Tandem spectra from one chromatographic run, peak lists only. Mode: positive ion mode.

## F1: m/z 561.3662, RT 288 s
203.1488;33%|217.1269;32%|233.1685;30%|259.0672;45%|305.1771;31%|405.7034;36%|541.3939;30%|545.3512;31%|559.2177;33%|559.3342;100%

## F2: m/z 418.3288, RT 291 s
116.0768;13%|266.0591;15%|290.1219;15%|339.1162;15%|339.2221;13%|355.1288;25%|365.9649;17%|409.1571;17%|416.3568;32%|418.3300;100%

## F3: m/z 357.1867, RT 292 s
115.0880;6%|117.0850;8%|121.1031;8%|214.1695;7%|218.8649;7%|240.2176;6%|290.1234;11%|340.2766;9%|355.1938;9%|357.1921;100%

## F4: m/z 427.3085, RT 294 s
171.1394;100%|172.1422;14%|188.1245;2%|262.1880;2%|328.2345;2%|355.2619;3%|397.1756;2%|409.2817;14%|410.2838;6%|425.3373;3%

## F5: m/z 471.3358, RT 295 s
89.0600;5%|133.0853;4%|171.1380;100%|172.1425;11%|177.1128;3%|221.1313;2%|453.3089;18%|454.3057;5%|469.2799;3%|471.3311;6%

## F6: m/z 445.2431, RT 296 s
279.1607;6%|317.2326;6%|319.1331;11%|344.1409;6%|353.0803;7%|427.2897;6%|435.1899;6%|443.2580;11%|443.2985;9%|445.2418;100%

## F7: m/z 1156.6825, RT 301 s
212.1658;47%|214.0830;21%|425.2388;53%|538.3259;49%|601.3521;42%|669.4127;22%|858.4847;20%|945.5381;44%|1138.6858;27%|1156.6833;100%

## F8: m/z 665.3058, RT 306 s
155.0103;15%|234.9792;7%|310.0210;7%|335.1778;8%|337.2722;7%|339.2904;100%|340.3000;8%|647.3095;8%|648.3021;8%|663.2808;7%

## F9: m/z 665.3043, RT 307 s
155.0096;16%|211.0313;9%|247.0623;9%|258.1058;7%|339.2884;100%|340.2965;22%|349.0063;10%|357.1505;11%|361.1340;7%|433.5190;9%

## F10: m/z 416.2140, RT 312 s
104.0607;6%|113.0970;9%|119.0853;100%|120.0917;14%|135.0819;13%|255.2168;6%|289.2159;7%|341.1956;9%|391.1465;9%|414.3411;6%

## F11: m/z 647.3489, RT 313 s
85.1038;13%|89.0633;25%|155.0125;23%|177.1151;15%|195.1202;16%|245.1090;12%|335.1705;100%|336.1644;20%|353.1786;15%|499.3188;15%

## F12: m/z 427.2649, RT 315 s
229.2164;3%|254.2489;10%|285.2429;100%|286.2476;13%|365.2086;10%|366.2047;3%|408.2506;17%|409.2507;5%|425.2523;4%|427.2701;7%

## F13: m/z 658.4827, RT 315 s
117.0915;100%|175.1330;83%|233.1703;19%|234.1833;16%|291.2187;27%|349.1799;10%|349.2581;15%|350.2600;10%|655.3002;13%|655.3777;9%

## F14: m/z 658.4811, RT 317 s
117.0912;100%|118.0948;8%|175.1338;46%|233.1745;43%|291.2134;19%|349.2565;17%|350.2707;7%|389.2671;9%|656.3302;7%|658.4874;9%

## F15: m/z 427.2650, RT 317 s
109.1008;13%|216.0591;9%|254.2489;10%|285.2423;100%|286.2492;26%|365.2117;8%|408.2474;14%|425.2630;7%|425.3159;9%|427.2616;14%

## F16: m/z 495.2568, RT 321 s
99.0844;14%|145.0994;13%|165.0897;21%|173.1326;18%|375.2121;25%|419.1780;16%|436.2431;15%|443.3121;20%|461.3225;17%|495.2595;100%

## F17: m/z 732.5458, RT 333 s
89.0609;22%|117.0888;22%|131.0665;17%|133.0853;27%|175.1350;31%|189.1144;19%|233.1718;17%|484.2988;16%|715.5156;17%|732.5535;100%

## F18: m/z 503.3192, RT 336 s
119.0874;3%|145.0999;2%|199.1682;3%|200.1695;2%|201.1639;14%|202.1673;4%|313.2781;2%|433.1913;2%|440.1579;2%|503.3183;100%

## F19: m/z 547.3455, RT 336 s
103.0543;1%|133.0918;1%|177.1230;1%|199.1686;3%|200.1687;1%|375.1951;1%|513.4232;1%|527.3735;2%|545.3657;13%|547.3466;100%

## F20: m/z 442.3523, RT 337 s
120.9355;7%|299.2572;8%|336.3297;7%|337.3271;14%|338.3376;24%|339.3406;13%|354.3345;10%|355.3394;9%|440.2327;9%|442.3531;100%

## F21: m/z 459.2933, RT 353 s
350.3460;2%|352.3582;5%|353.3612;2%|368.3556;5%|369.3560;2%|401.2895;4%|402.2922;2%|456.3687;15%|457.3719;9%|459.2929;100%

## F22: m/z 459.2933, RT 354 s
350.3397;2%|351.3445;1%|352.3583;5%|353.3602;3%|368.3542;5%|369.3539;2%|401.2901;4%|456.3678;16%|457.3703;11%|459.2925;100%

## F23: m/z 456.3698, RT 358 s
334.3465;10%|350.3408;20%|351.3423;6%|352.3593;46%|353.3575;9%|368.3517;34%|378.3338;7%|396.3452;7%|414.3541;6%|456.3688;100%

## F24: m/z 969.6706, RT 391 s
117.0931;4%|173.1334;3%|727.3603;3%|847.4359;3%|849.4598;3%|908.4615;3%|965.7268;5%|966.7312;4%|967.4568;21%|969.6719;100%

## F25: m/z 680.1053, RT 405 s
155.1038;25%|177.1130;71%|439.2917;55%|499.3016;48%|559.3281;24%|619.3483;100%|676.8030;24%|677.4790;78%|678.4428;75%|680.0976;52%

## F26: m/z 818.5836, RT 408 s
133.0873;14%|255.2321;100%|256.2352;17%|457.3269;11%|517.3470;10%|577.3751;8%|697.4153;8%|698.4153;8%|757.4422;20%|818.5896;52%

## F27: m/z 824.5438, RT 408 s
89.0601;7%|105.0694;3%|146.0918;5%|159.1190;6%|185.1323;3%|201.1634;4%|255.2308;4%|409.3033;4%|823.0175;4%|824.5444;100%

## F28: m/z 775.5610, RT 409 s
89.0601;7%|133.0836;6%|175.0955;3%|255.1951;3%|255.2317;100%|256.2366;22%|257.2384;4%|299.2524;3%|757.5229;6%|775.5544;16%

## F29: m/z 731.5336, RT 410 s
89.0603;6%|133.0856;3%|177.1120;5%|255.2322;100%|256.2359;20%|311.2728;3%|551.3656;3%|671.4058;4%|713.5082;6%|731.5325;14%

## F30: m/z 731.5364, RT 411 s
89.0602;8%|133.0837;7%|255.2320;100%|256.2361;15%|491.3419;5%|611.3742;6%|671.4066;9%|713.4933;6%|714.5136;4%|731.5366;15%

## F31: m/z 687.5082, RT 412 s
89.0598;4%|133.0869;10%|177.1122;3%|188.1073;2%|255.2316;100%|256.2357;13%|669.4750;6%|670.4843;4%|684.4335;2%|687.5090;12%

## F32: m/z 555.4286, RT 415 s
133.0870;4%|177.1134;2%|255.2318;100%|256.2367;16%|537.3995;19%|538.4031;7%|553.3328;7%|555.4308;9%

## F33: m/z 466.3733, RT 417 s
89.0568;3%|149.0460;2%|207.0384;2%|224.0640;2%|255.2323;100%|256.2374;33%|257.2329;4%|283.0514;3%|449.3560;7%|466.3746;6%

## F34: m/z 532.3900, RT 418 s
117.0908;100%|118.0945;11%|121.1057;12%|137.1046;14%|175.1333;75%|204.1534;25%|205.1564;11%|233.1743;44%|529.3408;17%|530.3736;10%

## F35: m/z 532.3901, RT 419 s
101.0957;7%|115.0743;9%|117.0903;100%|146.1118;10%|173.1147;8%|175.1332;58%|204.1526;22%|233.1763;44%|529.3441;12%|530.3307;8%

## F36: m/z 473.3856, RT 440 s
95.0884;16%|97.1033;14%|151.1510;21%|177.1657;14%|183.1769;14%|283.2633;19%|351.3246;17%|367.3553;24%|437.3613;15%|471.3271;100%

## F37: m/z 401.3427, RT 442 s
97.0657;8%|109.0654;5%|123.1207;7%|161.1371;6%|215.1837;8%|255.2112;9%|273.2285;6%|383.3240;10%|399.3457;5%|401.3442;100%

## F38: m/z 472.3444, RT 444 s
95.0874;8%|237.1709;8%|289.2885;10%|322.3205;19%|333.2787;8%|351.2951;10%|355.2538;10%|401.9143;8%|469.3289;8%|472.3423;100%

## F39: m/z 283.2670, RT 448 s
107.0839;11%|115.9619;9%|163.1475;9%|201.8736;6%|208.8832;7%|254.1326;9%|265.2532;8%|268.2998;7%|279.8933;8%|283.2641;100%

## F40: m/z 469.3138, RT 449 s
132.0871;4%|133.1014;4%|145.0567;3%|241.2433;4%|403.9032;5%|404.7238;4%|409.3456;6%|466.5329;10%|467.3731;4%|469.3165;100%

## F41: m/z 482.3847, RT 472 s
117.0892;8%|334.3538;11%|350.3450;6%|378.3742;57%|379.3830;10%|394.3657;22%|395.3703;17%|422.3564;8%|480.5549;8%|482.3834;100%

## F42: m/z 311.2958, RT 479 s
79.0543;9%|143.0841;9%|170.1200;5%|243.1410;10%|253.0658;6%|270.2900;9%|272.2866;6%|274.8735;7%|293.2868;6%|311.2975;100%

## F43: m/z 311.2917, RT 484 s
111.0414;4%|111.1180;4%|147.0479;2%|155.0620;3%|270.2755;5%|270.3043;4%|311.2961;100%

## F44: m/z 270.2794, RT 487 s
81.0687;4%|83.0889;8%|85.1024;4%|97.1033;4%|124.1210;5%|127.1260;2%|227.1675;4%|252.2736;4%|253.2624;4%|270.2814;100%

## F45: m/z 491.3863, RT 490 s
179.1559;9%|387.3739;53%|388.3786;39%|403.3679;99%|404.3690;21%|405.3639;10%|413.3528;13%|431.3661;20%|434.3419;8%|491.3870;100%

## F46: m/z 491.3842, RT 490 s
123.0899;10%|179.1534;9%|346.2969;9%|346.3260;8%|361.3271;16%|387.3740;81%|388.3833;13%|403.3665;80%|404.3740;29%|491.3854;100%

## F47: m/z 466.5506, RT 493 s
79.0548;49%|119.0894;47%|127.0308;60%|149.1345;43%|163.1115;46%|178.1212;49%|213.1550;44%|283.1729;46%|451.3104;49%|464.2889;100%

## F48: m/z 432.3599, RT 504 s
98.9839;11%|151.0757;14%|152.0826;12%|164.0824;35%|165.0904;9%|189.0886;15%|191.1080;100%|192.1115;17%|203.1073;8%|432.3594;68%

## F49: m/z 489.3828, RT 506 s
173.0198;11%|175.1370;11%|306.3246;11%|309.2747;13%|311.2959;100%|312.3026;16%|445.3817;12%|456.3960;11%|487.3632;15%|487.3952;15%

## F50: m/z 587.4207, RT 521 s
117.0529;78%|117.0921;100%|175.1342;65%|199.1707;29%|227.1972;20%|233.1706;21%|334.2358;30%|352.2482;23%|525.4194;20%|585.4327;20%

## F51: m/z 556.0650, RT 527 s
115.0745;12%|117.0915;34%|175.1330;28%|186.1273;13%|204.1541;7%|215.1432;11%|233.1749;13%|244.1651;9%|553.4079;100%|554.4113;50%

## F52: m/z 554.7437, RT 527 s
81.0311;25%|117.0922;82%|166.1279;26%|175.1340;100%|186.1245;74%|215.1410;43%|233.1753;52%|244.1630;19%|262.2019;20%|291.2147;24%

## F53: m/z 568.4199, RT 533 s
99.0811;25%|117.0908;100%|146.1128;23%|175.1368;42%|233.1775;29%|282.2765;83%|310.3140;68%|550.4849;27%|565.5645;59%|566.5699;50%

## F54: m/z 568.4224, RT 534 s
117.0905;65%|175.1334;57%|233.1778;35%|282.2802;100%|309.3246;21%|310.3102;51%|311.3151;25%|327.3317;15%|565.5678;50%|566.5675;18%

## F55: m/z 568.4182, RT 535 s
117.0911;97%|175.1321;80%|204.1553;21%|233.1764;30%|282.2825;100%|309.3242;21%|310.3116;59%|311.3131;31%|565.5685;61%|566.5692;40%

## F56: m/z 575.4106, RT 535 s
81.0325;16%|81.0720;14%|117.0900;100%|175.1316;81%|186.1240;49%|233.1747;19%|244.1624;14%|291.2130;25%|477.3949;15%|559.4706;36%

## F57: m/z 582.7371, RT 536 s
117.0927;100%|186.1250;17%|233.1749;29%|280.2633;18%|281.2651;18%|331.2079;17%|505.3299;19%|558.0198;17%|563.4951;13%|580.4251;16%

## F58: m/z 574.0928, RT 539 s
81.0317;12%|115.0745;15%|117.0909;100%|157.1037;15%|175.1342;50%|186.1235;22%|233.1734;21%|244.1661;18%|389.2448;13%|559.4766;14%

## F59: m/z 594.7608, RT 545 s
87.0457;19%|115.0751;25%|117.0925;73%|175.1335;100%|186.1250;56%|233.1760;24%|273.1914;19%|310.3100;35%|313.2752;26%|335.2424;20%

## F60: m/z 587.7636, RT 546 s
108.0910;12%|117.0899;100%|137.1087;10%|175.1335;46%|233.1775;27%|234.1815;9%|334.2415;15%|349.2590;10%|352.2412;15%|585.4003;10%

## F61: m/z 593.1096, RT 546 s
81.0288;25%|99.0810;36%|117.0909;100%|175.1332;28%|233.1747;33%|244.1632;24%|310.3068;48%|334.2355;24%|335.2421;22%|590.4775;29%

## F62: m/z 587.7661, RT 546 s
108.0866;17%|117.0909;85%|137.1070;11%|146.1120;16%|175.1336;100%|176.1341;13%|233.1743;30%|291.2121;10%|334.2379;10%|584.3954;11%

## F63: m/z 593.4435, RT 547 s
117.0910;100%|175.1320;55%|186.1254;22%|215.1493;22%|233.1768;35%|282.2761;17%|302.2150;21%|310.3136;28%|327.3371;15%|352.2573;19%

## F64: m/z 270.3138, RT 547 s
85.1009;7%|123.1182;7%|206.1728;4%|270.3172;100%

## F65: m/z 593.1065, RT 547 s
81.0310;28%|99.0790;23%|117.0908;100%|124.0059;27%|175.1328;81%|215.1477;35%|233.1728;36%|310.3126;27%|366.2642;23%|429.2839;16%

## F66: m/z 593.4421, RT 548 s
81.0314;14%|115.0755;22%|117.0919;100%|124.0072;14%|175.1318;51%|186.1248;21%|233.1770;37%|310.3168;17%|334.2359;23%|352.2567;16%

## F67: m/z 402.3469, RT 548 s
121.0629;13%|136.0509;20%|137.0610;41%|163.0746;19%|177.0916;51%|178.0927;10%|179.1066;12%|286.8206;11%|318.2000;8%|402.3520;100%

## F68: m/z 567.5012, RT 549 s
281.2946;12%|282.2795;100%|283.2824;19%|299.3062;18%|300.3076;3%|309.3261;14%|310.3116;91%|311.3133;21%|327.3373;17%|565.5661;75%

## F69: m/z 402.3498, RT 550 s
121.0647;3%|136.0522;6%|137.0600;24%|138.0681;8%|150.0675;5%|163.0753;2%|177.0918;18%|178.0918;3%|206.1297;2%|402.3495;100%

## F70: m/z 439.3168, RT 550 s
87.0445;4%|98.9844;100%|100.9890;20%|116.9971;6%|173.0215;17%|239.1496;4%|305.1585;4%|437.2347;15%|437.3709;7%|439.3184;28%

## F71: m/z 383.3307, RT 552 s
81.0700;8%|135.1177;9%|149.0928;7%|161.0974;16%|163.1132;11%|175.1496;9%|247.2435;11%|338.3425;9%|381.3263;7%|383.3341;100%

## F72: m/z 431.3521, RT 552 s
98.9841;100%|165.0527;9%|165.0923;12%|167.0698;47%|168.0755;10%|193.0873;9%|207.1019;11%|429.2837;12%|429.3692;8%|431.3550;74%

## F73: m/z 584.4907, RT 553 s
76.0388;8%|117.0904;14%|146.1142;4%|175.1320;13%|233.1746;11%|326.2704;24%|344.2808;4%|581.4384;100%|582.3866;5%|582.4414;35%

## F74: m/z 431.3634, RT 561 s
98.9835;100%|113.1333;11%|165.0901;46%|167.0712;30%|189.0943;14%|191.1072;28%|205.1283;16%|207.1049;15%|429.2796;21%|429.3702;48%

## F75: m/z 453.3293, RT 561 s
187.0397;100%|198.1947;12%|263.1983;10%|333.3244;8%|413.3763;8%|435.2823;8%|436.3707;8%|450.4039;13%|451.4103;17%|453.3348;75%

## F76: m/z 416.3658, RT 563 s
119.0844;7%|120.0892;7%|150.0679;15%|151.0743;97%|177.0909;16%|178.0944;9%|191.1066;25%|414.3081;9%|414.3722;14%|416.3668;100%

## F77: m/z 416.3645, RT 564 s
122.0712;3%|123.0812;4%|150.0667;8%|151.0754;60%|152.0822;8%|177.0916;5%|191.1070;16%|192.1104;2%|205.1245;5%|416.3650;100%

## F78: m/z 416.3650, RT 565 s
123.0811;3%|150.0684;10%|151.0757;62%|152.0802;10%|165.0906;2%|177.0920;6%|191.1064;15%|192.1098;2%|205.1231;6%|416.3651;100%

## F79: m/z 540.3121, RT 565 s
252.2734;20%|266.9971;28%|282.2478;18%|282.2787;100%|283.0468;18%|482.2743;18%|537.2540;19%|537.5380;43%|538.5093;29%|540.3096;73%

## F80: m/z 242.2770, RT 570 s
85.1028;100%|86.1044;31%|113.1333;32%|160.0683;19%|167.1101;22%|169.0740;31%|175.0904;29%

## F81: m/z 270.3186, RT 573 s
227.2585;4%|251.1947;5%|270.3162;100%

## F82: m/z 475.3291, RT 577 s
98.9837;100%|116.9923;8%|143.0628;10%|267.1748;14%|313.2729;13%|435.3609;12%|473.2679;21%|473.3256;20%|473.3762;18%|475.3278;14%

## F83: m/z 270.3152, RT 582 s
85.1021;16%|179.1801;5%|254.2509;5%|268.2615;7%|270.3178;100%

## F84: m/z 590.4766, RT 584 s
215.1628;10%|310.3103;17%|340.1494;20%|423.1999;11%|587.3300;13%|587.3948;12%|587.5378;14%|588.3789;12%|588.5522;17%|590.4853;100%

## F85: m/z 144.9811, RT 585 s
121.9677;100%|131.9614;31%|144.9836;21%

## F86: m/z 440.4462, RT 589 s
87.0457;8%|227.1973;16%|243.1384;7%|298.7926;8%|395.3218;7%|401.2945;7%|423.4228;11%|438.2396;10%|438.5032;100%|440.4442;35%

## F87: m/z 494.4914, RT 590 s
98.9854;50%|109.1015;24%|256.2651;55%|266.9897;26%|267.1760;40%|290.7988;30%|435.3683;26%|437.2470;25%|476.4871;37%|494.4919;100%

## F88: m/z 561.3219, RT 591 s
95.0881;13%|124.0878;14%|263.2326;13%|310.3115;9%|395.1654;7%|516.3131;11%|559.3847;100%|559.4802;9%|559.5185;9%|561.3233;80%

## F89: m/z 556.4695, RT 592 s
87.0467;28%|92.0622;19%|119.0887;21%|145.0919;21%|396.2876;25%|530.7433;21%|539.9322;23%|553.3391;31%|554.4318;83%|556.4736;100%

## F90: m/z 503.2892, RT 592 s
122.0744;10%|214.9996;8%|222.2236;10%|277.8852;9%|307.1872;8%|457.2734;11%|475.2935;7%|498.8896;8%|501.3517;16%|503.2820;100%

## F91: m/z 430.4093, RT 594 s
133.0866;7%|147.1212;12%|164.1012;6%|166.0959;9%|175.1496;6%|189.1620;5%|234.1821;8%|427.3365;6%|428.3000;6%|430.4055;100%

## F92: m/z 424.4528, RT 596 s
85.1006;4%|117.0623;6%|165.0925;5%|201.2043;5%|223.1055;4%|228.2300;11%|325.1416;5%|365.1704;5%|421.2453;4%|424.4557;100%

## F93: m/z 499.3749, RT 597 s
87.0424;7%|104.9895;9%|203.1292;7%|268.1821;5%|305.0929;6%|387.3754;6%|457.3495;9%|458.7138;5%|496.5604;12%|499.3726;100%

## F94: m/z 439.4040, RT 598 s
87.0437;11%|98.9834;21%|287.1891;7%|393.0392;8%|395.9651;10%|410.2636;10%|437.0368;7%|437.1827;10%|437.2369;56%|439.4055;100%

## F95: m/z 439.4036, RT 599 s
87.0449;6%|100.9879;8%|346.9855;6%|371.1798;6%|379.1494;6%|436.4237;6%|437.2026;17%|437.2390;37%|437.4239;6%|439.4052;100%

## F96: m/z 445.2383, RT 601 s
87.0485;5%|291.1962;5%|341.1947;4%|385.1961;5%|399.2348;24%|426.3065;5%|442.2972;5%|443.2988;31%|443.3409;27%|445.2436;100%

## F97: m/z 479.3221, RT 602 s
98.9826;22%|99.0797;9%|361.1683;13%|408.9544;7%|419.2007;7%|419.2459;7%|435.3151;7%|460.8178;9%|477.3156;10%|479.3243;100%

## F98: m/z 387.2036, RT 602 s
197.1484;6%|277.2156;3%|326.3033;3%|339.2445;3%|341.1927;6%|385.2578;27%|385.3350;3%|387.1979;100%

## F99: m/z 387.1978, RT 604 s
133.0878;5%|177.1528;4%|325.3215;4%|341.1723;8%|343.1965;7%|385.1931;6%|385.2620;18%|385.2928;26%|385.3381;5%|387.2033;100%

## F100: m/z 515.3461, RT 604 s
80.0547;89%|84.0460;55%|139.0726;64%|283.2651;66%|331.2033;64%|338.8981;86%|471.3170;59%|512.9977;73%|513.3226;100%|513.3979;64%

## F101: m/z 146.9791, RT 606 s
87.0201;6%|99.9889;3%|122.9767;6%|123.9633;100%|133.9606;48%|146.9806;18%

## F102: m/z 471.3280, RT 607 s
126.1336;8%|262.1726;8%|308.8116;11%|349.1977;7%|468.2706;9%|468.4119;9%|468.5348;18%|469.3295;8%|469.3687;8%|471.3321;100%

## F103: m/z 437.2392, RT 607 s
87.0453;3%|98.9847;100%|100.9892;5%|136.1144;3%|169.0856;3%|191.1068;5%|242.2878;5%|394.9939;4%|435.1996;4%|437.2350;37%

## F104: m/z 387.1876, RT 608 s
80.9490;13%|89.0606;10%|283.1461;10%|289.1372;10%|298.1641;7%|341.1880;31%|342.7817;8%|371.2386;10%|385.2585;100%|385.3756;16%

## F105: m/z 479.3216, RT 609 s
98.9784;10%|135.1132;7%|165.0945;7%|177.1095;8%|208.1098;9%|239.0775;11%|440.9802;7%|459.2729;14%|477.0183;8%|479.3215;100%

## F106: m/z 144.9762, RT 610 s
117.9774;3%|121.9664;100%|123.9684;3%|131.9626;39%|132.9615;2%

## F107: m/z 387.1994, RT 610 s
81.0749;5%|90.9762;5%|95.0873;5%|164.1513;4%|338.6700;5%|341.1926;10%|385.2607;33%|385.2956;8%|385.3837;4%|387.1996;100%

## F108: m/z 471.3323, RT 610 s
190.1311;6%|275.1118;6%|302.2135;5%|354.1068;6%|428.9991;5%|455.3382;6%|468.3549;6%|468.4176;6%|468.4572;5%|471.3303;100%

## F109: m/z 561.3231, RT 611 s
151.1505;5%|214.1488;6%|412.2756;5%|457.2952;5%|515.3165;5%|546.5102;7%|559.3315;14%|559.3802;62%|559.5182;15%|561.3248;100%

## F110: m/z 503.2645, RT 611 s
145.0732;40%|243.1223;24%|370.2350;26%|399.2251;26%|400.2462;30%|411.2685;22%|457.2853;100%|457.3277;24%|458.2813;51%|501.3349;46%

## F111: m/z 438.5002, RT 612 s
98.9829;33%|150.1377;4%|177.1681;6%|211.9947;5%|227.2038;6%|268.1783;4%|410.4172;4%|436.3857;9%|436.9900;6%|438.5006;100%

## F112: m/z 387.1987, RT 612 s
235.0450;3%|341.1865;8%|341.2128;7%|342.1989;4%|371.2422;4%|384.2885;4%|385.2529;16%|385.2895;16%|385.3494;4%|387.1978;100%

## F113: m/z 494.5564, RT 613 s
87.0460;8%|88.0739;8%|89.0580;8%|165.1709;11%|195.8345;8%|214.8101;9%|356.9575;9%|448.4320;13%|492.5365;9%|494.5637;100%

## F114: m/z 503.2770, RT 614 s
207.1402;3%|286.9066;5%|343.1756;4%|357.1876;3%|457.2862;6%|475.2812;3%|494.8738;4%|501.3384;7%|501.3723;9%|503.2836;100%

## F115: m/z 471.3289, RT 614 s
84.0691;6%|200.8685;5%|212.1374;5%|251.0611;7%|429.0129;6%|468.4378;15%|468.5435;6%|471.3307;100%

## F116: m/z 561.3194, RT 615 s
121.0987;4%|310.3176;7%|457.2725;10%|458.3005;5%|515.3257;16%|545.4736;4%|558.4780;14%|559.3803;88%|559.5215;15%|561.3239;100%

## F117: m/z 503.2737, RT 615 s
165.1026;6%|174.9574;5%|343.1952;4%|457.2756;24%|464.9468;5%|489.3212;5%|501.3079;9%|501.3388;10%|501.3708;9%|503.2812;100%

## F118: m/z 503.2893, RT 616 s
189.0531;6%|250.2250;6%|321.1250;5%|416.2313;6%|424.4897;7%|437.1912;6%|457.2711;26%|485.3430;7%|501.3654;9%|503.2826;100%

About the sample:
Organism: Homo sapiens
Mass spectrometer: maXis impact HD
Study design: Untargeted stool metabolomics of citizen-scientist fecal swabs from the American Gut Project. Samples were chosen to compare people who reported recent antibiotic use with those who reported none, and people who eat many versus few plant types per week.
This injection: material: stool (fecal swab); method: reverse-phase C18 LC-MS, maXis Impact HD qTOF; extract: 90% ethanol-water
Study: American Gut Phase 1 - Metabolomics
Keywords: human, stool, fecal, metabolome
Repository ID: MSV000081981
